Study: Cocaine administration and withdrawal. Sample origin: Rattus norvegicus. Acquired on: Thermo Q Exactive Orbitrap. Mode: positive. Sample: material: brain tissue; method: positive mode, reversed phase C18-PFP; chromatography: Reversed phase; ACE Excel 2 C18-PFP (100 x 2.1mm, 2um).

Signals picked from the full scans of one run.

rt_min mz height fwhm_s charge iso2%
4.78 691.2 4.5e4 2 1 -
4.78 569.1 3.7e4 3 - -
4.78 577.8 3.2e4 3 - -
4.79 593.7 7.8e4 2 - -
4.79 594.8 5.7e4 3 - -
4.79 573.1 3.9e4 3 1 -
4.79 708.7 3.8e4 2 - -
4.79 699.8 3.6e4 4 - -
4.80 228.2 1.5e5 2 - -
4.80 601.0 4.9e4 2 - -
4.80 601.7 4.6e4 3 - -
4.80 597.9 3.7e4 2 - -
4.80 338.1 4.6e4 3 - -
4.80 615.6 4.4e4 2 1 -
4.80 358.3 3.3e4 5 - -
4.81 95.9 1.2e5 3 - -
4.83 409.2 6.4e4 4 - -
4.84 207.1 8.4e4 5 - -
4.84 155.1 5.2e4 51 - -
4.84 208.1 4.2e4 12 - -
4.86 935.1 6.3e4 3 - -
4.86 242.1 6.1e4 2 - -
4.87 540.7 3.2e4 3 - -
4.88 96.0 1.0e5 9 - -
4.88 348.2 5.6e4 3 - -
4.88 219.1 5.1e4 3 - -
4.88 284.2 5.0e4 3 - -
4.88 214.3 4.9e4 3 - -
4.88 404.2 3.3e4 3 - -
4.89 218.1 6.3e4 3 - -
4.89 206.2 5.7e4 10 - -
4.89 392.2 3.9e4 3 - -
4.89 527.6 3.3e4 4 - -
4.89 580.6 3.3e4 3 1 -
4.90 172.3 6.2e4 3 - -
4.90 95.4 5.0e4 4 - -
4.91 268.9 3.5e4 4 - -
4.92 329.1 6.7e4 3 - -
4.92 327.1 5.9e4 2 - -
4.92 594.2 3.6e4 4 - -
